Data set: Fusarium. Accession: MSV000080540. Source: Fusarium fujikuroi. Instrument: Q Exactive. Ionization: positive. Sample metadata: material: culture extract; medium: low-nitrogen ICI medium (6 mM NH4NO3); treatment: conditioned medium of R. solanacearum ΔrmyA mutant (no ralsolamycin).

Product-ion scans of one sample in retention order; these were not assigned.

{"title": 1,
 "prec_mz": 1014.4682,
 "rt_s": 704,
 "peaks": {"383.077": 44, "561.360": 81, "630.398": 235, "631.403": 169, "632.399": 999, "633.402": 329}}

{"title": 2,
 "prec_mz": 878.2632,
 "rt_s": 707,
 "peaks": {"135.081": 121, "173.096": 49, "182.043": 50, "267.135": 98, "272.089": 278, "332.111": 190, "335.127": 196, "337.141": 210, "352.152": 92, "383.078": 229, "405.058": 979, "406.061": 136, "408.179": 153, "436.173": 924, "437.177": 195, "496.191": 999, "497.194": 281, "497.345": 51}}

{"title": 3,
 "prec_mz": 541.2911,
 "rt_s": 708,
 "peaks": {"134.097": 999, "135.100": 88, "234.149": 124, "262.144": 118}}

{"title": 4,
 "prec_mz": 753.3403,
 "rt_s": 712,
 "peaks": {"135.081": 999, "136.084": 76, "173.096": 140, "191.107": 43, "227.083": 639, "228.086": 87, "229.080": 98, "283.154": 132, "325.180": 211, "326.183": 43, "511.225": 81}}

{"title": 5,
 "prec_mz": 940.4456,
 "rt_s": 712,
 "peaks": {"405.058": 244, "406.061": 48, "558.377": 999, "559.380": 334}}

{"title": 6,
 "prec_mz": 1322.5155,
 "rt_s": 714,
 "peaks": {"405.058": 797, "406.061": 139, "558.377": 999, "559.380": 279}}

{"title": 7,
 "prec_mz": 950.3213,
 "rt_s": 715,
 "peaks": {"267.134": 119, "294.095": 66, "335.126": 80, "337.142": 59, "404.166": 177, "405.056": 114, "418.164": 111, "420.177": 48, "478.183": 57, "480.197": 47, "508.230": 86, "558.377": 799, "559.380": 246, "568.251": 999, "569.256": 427, "570.259": 65}}

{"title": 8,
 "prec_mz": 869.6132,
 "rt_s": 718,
 "peaks": {"209.133": 78, "333.221": 236, "334.226": 49, "351.232": 681, "352.236": 167, "355.263": 90, "357.278": 46, "369.243": 999, "370.246": 254, "387.253": 164, "388.257": 42, "405.058": 66, "441.300": 85}}

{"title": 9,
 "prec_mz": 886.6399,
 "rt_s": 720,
 "peaks": {"209.133": 47, "333.221": 186, "334.225": 50, "351.232": 617, "352.235": 157, "357.279": 303, "358.282": 80, "369.243": 999, "370.246": 250, "387.253": 236, "388.256": 63, "441.300": 194, "442.303": 62, "459.310": 116, "460.314": 41}}

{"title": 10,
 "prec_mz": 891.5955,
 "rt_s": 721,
 "peaks": {"115.076": 50, "346.126": 43, "415.282": 775, "416.285": 190, "499.303": 999, "500.307": 307, "510.204": 169, "511.206": 47, "517.314": 127}}

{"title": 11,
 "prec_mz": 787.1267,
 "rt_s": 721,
 "peaks": {"357.279": 143, "358.282": 44, "405.058": 999, "406.061": 229}}

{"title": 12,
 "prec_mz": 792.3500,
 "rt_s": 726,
 "peaks": {"71.086": 42, "95.086": 44, "184.074": 112, "240.136": 125, "405.058": 54, "406.060": 59, "407.065": 69, "408.066": 45, "409.291": 65, "651.531": 42, "728.351": 999, "729.355": 431, "730.359": 73}}

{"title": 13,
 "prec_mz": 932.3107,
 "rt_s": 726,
 "peaks": {"115.076": 51, "272.088": 69, "283.131": 46, "313.275": 40, "355.188": 108, "359.162": 42, "402.166": 96, "405.058": 290, "406.061": 57, "490.220": 999, "491.223": 300, "508.231": 50, "550.240": 187, "551.243": 75}}

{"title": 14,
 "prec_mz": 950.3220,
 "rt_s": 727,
 "peaks": {"240.119": 52, "262.068": 48, "267.136": 102, "337.140": 188, "350.120": 52, "404.168": 141, "405.059": 193, "406.061": 56, "418.162": 141, "420.175": 63, "427.209": 48, "436.173": 54, "478.183": 53, "480.197": 49, "508.228": 50, "568.252": 999, "569.258": 352, "570.259": 79}}

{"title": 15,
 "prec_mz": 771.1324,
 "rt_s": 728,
 "peaks": {"389.063": 495, "390.066": 111, "405.058": 999, "406.061": 192}}

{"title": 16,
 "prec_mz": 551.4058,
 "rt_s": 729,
 "peaks": {"76.040": 116, "146.118": 286, "209.133": 70, "227.143": 157, "235.148": 46, "253.159": 102, "317.227": 260, "318.231": 81, "335.237": 999, "336.241": 283, "353.248": 153, "354.251": 58, "410.269": 145, "428.276": 77, "480.348": 166, "481.349": 56, "498.358": 170, "499.362": 72}}

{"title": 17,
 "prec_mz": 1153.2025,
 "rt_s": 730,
 "peaks": {"389.063": 237, "390.067": 46, "405.058": 999, "406.061": 199}}

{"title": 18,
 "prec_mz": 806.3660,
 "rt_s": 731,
 "peaks": {"240.136": 135, "413.266": 41, "742.367": 999, "743.371": 483, "744.370": 72}}

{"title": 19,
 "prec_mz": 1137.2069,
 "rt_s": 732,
 "peaks": {"383.076": 142, "389.063": 907, "390.066": 165, "405.058": 999, "406.061": 181, "605.551": 79}}

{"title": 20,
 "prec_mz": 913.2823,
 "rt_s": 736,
 "peaks": {"337.142": 48, "383.076": 41, "405.058": 999, "406.061": 208, "495.236": 209, "496.237": 49, "531.212": 810, "532.216": 254, "533.211": 162}}

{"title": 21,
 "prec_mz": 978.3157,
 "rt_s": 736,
 "peaks": {"183.064": 105, "267.084": 84, "335.126": 130, "337.141": 86, "352.099": 58, "352.151": 83, "383.075": 57, "405.059": 107, "418.162": 106, "432.163": 343, "433.165": 59, "596.246": 999, "597.248": 349}}

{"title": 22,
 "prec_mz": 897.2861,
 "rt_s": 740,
 "peaks": {"389.063": 594, "390.065": 119, "405.058": 63, "495.235": 255, "496.239": 54, "531.212": 999, "532.215": 296, "533.211": 230}}

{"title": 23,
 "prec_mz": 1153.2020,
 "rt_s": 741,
 "peaks": {"389.063": 242, "390.067": 44, "405.058": 999, "406.061": 196}}

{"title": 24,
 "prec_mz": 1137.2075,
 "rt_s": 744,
 "peaks": {"383.076": 196, "389.063": 924, "390.066": 177, "405.058": 999, "406.061": 169}}

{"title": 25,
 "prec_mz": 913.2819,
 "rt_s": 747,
 "peaks": {"337.141": 47, "405.058": 999, "406.062": 198, "495.235": 291, "496.240": 82, "531.212": 934, "532.216": 290, "533.211": 199}}

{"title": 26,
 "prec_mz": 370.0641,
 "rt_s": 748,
 "peaks": {"105.071": 126, "240.268": 41, "340.090": 147, "341.061": 114, "368.085": 999, "370.061": 342}}

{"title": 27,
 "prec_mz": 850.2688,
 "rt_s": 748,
 "peaks": {"135.081": 69, "154.048": 131, "311.162": 99, "335.126": 40, "336.157": 42, "337.141": 999, "338.144": 220, "367.081": 54, "383.076": 129, "405.058": 307, "406.060": 67, "468.199": 147, "469.201": 42}}

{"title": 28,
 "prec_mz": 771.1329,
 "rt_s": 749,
 "peaks": {"389.063": 498, "390.066": 110, "405.058": 999, "406.061": 208}}

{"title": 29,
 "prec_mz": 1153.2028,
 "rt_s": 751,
 "peaks": {"389.063": 250, "390.067": 43, "405.058": 999, "406.062": 202}}

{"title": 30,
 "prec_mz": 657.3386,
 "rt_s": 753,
 "peaks": {"134.097": 999, "135.100": 79, "151.039": 65, "234.149": 140, "262.144": 138}}

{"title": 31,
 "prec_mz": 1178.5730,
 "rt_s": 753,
 "peaks": {"134.097": 999, "135.100": 70, "216.139": 77, "244.133": 83, "262.144": 138, "395.233": 112}}

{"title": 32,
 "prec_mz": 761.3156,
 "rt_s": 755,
 "peaks": {"86.061": 42, "184.074": 763, "379.246": 524, "380.250": 94, "405.058": 999, "406.062": 227}}

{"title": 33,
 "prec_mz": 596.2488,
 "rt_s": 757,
 "peaks": {"101.060": 49, "132.066": 199, "213.164": 46, "319.242": 129, "337.253": 322, "338.256": 128, "355.263": 120, "356.266": 50, "412.285": 225, "413.288": 81, "432.162": 69, "468.310": 81, "469.316": 50, "486.321": 999, "487.325": 536, "488.328": 124, "558.382": 43, "596.246": 180}}

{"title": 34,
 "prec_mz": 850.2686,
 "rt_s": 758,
 "peaks": {"86.061": 54, "154.048": 155, "311.162": 95, "337.141": 999, "338.145": 196, "367.081": 68, "383.076": 140, "384.077": 42, "405.058": 329, "406.062": 58, "468.199": 131, "469.200": 41}}

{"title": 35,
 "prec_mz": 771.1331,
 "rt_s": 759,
 "peaks": {"389.063": 530, "390.066": 120, "405.058": 999, "406.061": 216}}

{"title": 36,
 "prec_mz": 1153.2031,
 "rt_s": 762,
 "peaks": {"389.063": 206, "405.058": 999, "406.062": 186}}

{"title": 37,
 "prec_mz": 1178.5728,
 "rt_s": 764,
 "peaks": {"134.097": 999, "135.100": 64, "216.138": 82, "244.133": 84, "262.144": 155, "395.233": 114}}

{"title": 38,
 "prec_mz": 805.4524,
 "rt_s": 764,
 "peaks": {"73.066": 43, "135.081": 999, "136.084": 81, "147.081": 45, "173.096": 189, "191.107": 144, "209.117": 488, "210.121": 60, "263.164": 45, "281.175": 89, "325.180": 271, "326.184": 69, "493.258": 144, "494.261": 49}}

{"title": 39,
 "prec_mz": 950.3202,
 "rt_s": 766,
 "peaks": {"337.141": 63, "405.058": 999, "406.061": 215, "568.251": 446, "569.254": 173}}

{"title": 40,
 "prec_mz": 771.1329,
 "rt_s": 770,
 "peaks": {"389.063": 525, "390.066": 111, "405.058": 999, "406.061": 202}}

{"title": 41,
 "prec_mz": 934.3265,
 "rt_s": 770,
 "peaks": {"389.063": 999, "390.066": 204, "404.168": 62, "405.058": 72, "424.211": 70, "550.242": 231, "551.245": 169, "552.237": 67, "553.110": 624, "554.115": 124, "568.250": 702, "569.254": 237}}

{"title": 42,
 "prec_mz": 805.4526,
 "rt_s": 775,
 "peaks": {"73.066": 43, "135.081": 999, "136.084": 86, "147.081": 45, "173.096": 186, "191.107": 116, "209.118": 446, "210.120": 53, "281.175": 81, "325.180": 286, "326.183": 64, "493.258": 145}}

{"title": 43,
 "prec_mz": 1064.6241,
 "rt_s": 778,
 "peaks": {"107.967": 509, "501.318": 999, "502.322": 262, "519.331": 64, "523.301": 250, "524.305": 75, "586.294": 339, "586.373": 205, "587.297": 108, "587.376": 66}}

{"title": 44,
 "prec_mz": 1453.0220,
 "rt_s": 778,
 "peaks": {"335.237": 165, "336.241": 44, "353.247": 711, "354.251": 175, "371.258": 999, "372.261": 283, "389.268": 62, "443.315": 748, "444.319": 248, "461.325": 47, "479.336": 118, "480.341": 55}}

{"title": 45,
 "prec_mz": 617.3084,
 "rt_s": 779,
 "peaks": {"101.060": 135, "318.149": 89, "337.141": 250, "438.186": 84, "445.189": 191, "446.189": 99, "447.196": 102, "461.193": 127, "463.198": 377, "464.198": 361, "465.199": 167, "481.209": 999, "482.211": 369, "483.207": 309, "499.220": 477, "500.219": 528, "501.219": 243, "535.252": 88}}

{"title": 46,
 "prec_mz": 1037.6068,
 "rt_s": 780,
 "peaks": {"80.949": 619, "82.946": 71, "501.318": 172, "502.320": 50, "523.301": 999, "524.304": 255, "558.243": 61, "559.278": 504, "560.281": 164, "561.274": 93}}

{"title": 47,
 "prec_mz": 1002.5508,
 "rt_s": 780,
 "peaks": {"109.102": 49, "267.135": 90, "335.126": 102, "335.236": 74, "353.247": 185, "354.251": 56, "360.142": 98, "371.258": 213, "372.262": 61, "379.300": 54, "397.312": 63, "418.164": 53, "433.235": 59, "443.316": 74, "471.303": 40, "523.302": 106, "524.223": 999, "525.226": 284}}

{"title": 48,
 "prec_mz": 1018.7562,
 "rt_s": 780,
 "peaks": {"109.102": 309, "335.236": 113, "353.248": 396, "354.252": 102, "371.258": 546, "372.262": 154, "379.299": 395, "380.304": 117, "397.310": 533, "398.314": 141, "415.321": 141, "443.316": 251, "444.320": 91, "451.356": 106, "469.368": 110, "487.378": 276, "540.330": 999, "541.332": 356}}

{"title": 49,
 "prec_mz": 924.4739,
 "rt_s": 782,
 "peaks": {"311.055": 263, "312.059": 47, "335.237": 254, "336.241": 62, "339.050": 106, "353.248": 813, "354.251": 212, "371.258": 999, "372.261": 248, "405.058": 95, "411.107": 311, "412.111": 71, "443.316": 327, "444.319": 95, "540.329": 65, "541.317": 199, "542.321": 64}}

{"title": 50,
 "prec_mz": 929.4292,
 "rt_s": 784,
 "peaks": {"333.037": 51, "351.047": 48, "379.043": 78, "433.089": 70, "451.100": 446, "452.103": 111, "501.318": 999, "502.322": 297, "519.330": 55}}

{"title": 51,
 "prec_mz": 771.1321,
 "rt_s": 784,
 "peaks": {"389.063": 538, "390.067": 115, "405.058": 999, "406.061": 200}}

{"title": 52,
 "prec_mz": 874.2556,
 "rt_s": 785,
 "peaks": {"311.055": 999, "312.058": 174, "313.070": 91, "329.066": 42, "339.050": 357, "340.053": 71, "357.060": 45, "383.112": 116, "411.107": 651, "412.111": 146}}

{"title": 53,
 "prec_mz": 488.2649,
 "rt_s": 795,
 "peaks": {"115.076": 41, "126.055": 52, "135.081": 46, "154.050": 49, "159.117": 100, "185.133": 50, "196.061": 999, "197.064": 102, "213.127": 73, "214.071": 98, "227.084": 43, "241.122": 49, "270.134": 99, "325.144": 132, "336.160": 72}}

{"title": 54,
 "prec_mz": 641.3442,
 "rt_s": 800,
 "peaks": {"134.097": 999, "135.100": 90, "218.154": 209, "246.149": 229}}

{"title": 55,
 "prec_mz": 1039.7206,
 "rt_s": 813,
 "peaks": {"76.040": 71, "158.081": 119, "227.180": 62, "241.195": 56, "319.242": 102, "337.253": 433, "338.257": 102, "355.263": 134, "412.285": 999, "413.288": 284, "430.295": 446, "431.298": 118}}

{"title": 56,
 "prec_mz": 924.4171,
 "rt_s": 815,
 "peaks": {"405.058": 999, "406.061": 208, "541.313": 94, "542.345": 170, "543.338": 185}}

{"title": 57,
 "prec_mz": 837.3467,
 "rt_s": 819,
 "peaks": {"86.061": 101, "395.255": 217, "396.258": 47, "405.058": 999, "406.061": 222, "455.277": 340, "456.279": 90, "457.290": 74}}

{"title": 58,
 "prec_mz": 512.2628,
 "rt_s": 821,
 "peaks": {"89.061": 67, "318.149": 47, "337.141": 999, "338.145": 221}}

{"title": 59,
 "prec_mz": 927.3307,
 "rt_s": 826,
 "peaks": {"266.115": 45, "384.178": 212, "385.182": 44, "405.058": 230, "406.061": 64, "545.262": 999, "546.265": 353}}

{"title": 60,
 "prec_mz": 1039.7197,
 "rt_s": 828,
 "peaks": {"337.253": 229, "338.256": 55, "355.263": 225, "356.266": 56, "412.284": 386, "413.288": 96, "430.295": 999, "431.298": 270}}

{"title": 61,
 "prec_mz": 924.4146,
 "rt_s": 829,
 "peaks": {"405.058": 999, "406.061": 217, "542.345": 475, "543.348": 156}}

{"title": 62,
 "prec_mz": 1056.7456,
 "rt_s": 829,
 "peaks": {"337.252": 107, "355.263": 126, "412.284": 246, "413.288": 65, "430.295": 999, "431.298": 270}}

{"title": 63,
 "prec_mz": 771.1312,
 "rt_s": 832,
 "peaks": {"135.081": 999, "136.084": 188, "173.096": 107, "191.107": 67, "209.118": 213, "210.121": 55, "227.083": 273, "228.087": 130, "229.080": 471, "230.084": 68, "325.180": 172, "326.183": 80, "389.063": 287, "390.067": 59, "405.058": 557, "406.061": 113, "494.260": 57, "513.223": 124}}

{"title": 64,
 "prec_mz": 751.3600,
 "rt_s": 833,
 "peaks": {"135.081": 999, "136.084": 75, "173.096": 111, "191.107": 71, "209.117": 199, "227.083": 573, "228.087": 69, "229.080": 96, "281.176": 41, "325.180": 139, "511.225": 59}}

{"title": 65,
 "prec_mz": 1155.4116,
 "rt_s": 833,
 "peaks": {"405.058": 63, "737.365": 128, "738.368": 44, "773.342": 999, "774.345": 467, "775.341": 152}}

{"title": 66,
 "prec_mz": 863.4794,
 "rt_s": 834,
 "peaks": {"134.097": 999, "135.100": 71, "204.139": 573, "205.142": 68, "232.133": 620, "233.136": 90, "244.133": 41, "332.186": 98, "383.076": 163}}

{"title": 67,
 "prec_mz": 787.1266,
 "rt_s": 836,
 "peaks": {"184.074": 126, "405.058": 999, "406.061": 232}}

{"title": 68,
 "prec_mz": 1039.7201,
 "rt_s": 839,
 "peaks": {"135.081": 48, "319.242": 43, "337.253": 250, "338.256": 52, "355.263": 263, "356.265": 56, "412.285": 378, "413.288": 86, "430.295": 999, "431.299": 260}}

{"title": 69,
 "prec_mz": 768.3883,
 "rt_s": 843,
 "peaks": {"135.081": 999, "136.084": 80, "173.096": 109, "191.107": 77, "209.117": 268, "227.083": 714, "228.086": 84, "229.080": 132, "281.175": 58, "325.180": 224, "493.259": 95, "511.225": 148, "512.228": 47, "513.223": 41}}

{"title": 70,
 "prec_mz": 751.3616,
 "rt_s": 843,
 "peaks": {"135.081": 999, "136.084": 68, "173.096": 107, "191.107": 68, "209.118": 208, "227.083": 550, "228.087": 73, "229.080": 91, "325.180": 155, "511.225": 50}}

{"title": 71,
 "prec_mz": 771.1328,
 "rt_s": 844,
 "peaks": {"135.081": 999, "136.084": 179, "173.096": 109, "191.107": 70, "209.117": 225, "227.083": 249, "228.087": 136, "229.080": 492, "230.084": 73, "325.180": 158, "326.183": 88, "389.063": 485, "390.067": 94, "405.058": 655, "406.061": 146, "493.259": 63, "513.223": 109, "737.365": 112}}

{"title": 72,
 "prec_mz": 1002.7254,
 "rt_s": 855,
 "peaks": {"335.237": 200, "336.241": 43, "353.248": 621, "354.251": 160, "371.258": 999, "372.261": 228, "457.331": 237, "458.335": 70}}

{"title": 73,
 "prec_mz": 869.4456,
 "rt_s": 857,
 "peaks": {"135.081": 61, "184.073": 98, "227.085": 42, "405.058": 999, "406.061": 224, "487.341": 46, "869.443": 691}}

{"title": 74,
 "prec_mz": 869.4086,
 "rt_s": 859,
 "peaks": {"184.074": 53, "405.058": 999, "406.062": 197, "487.342": 43}}
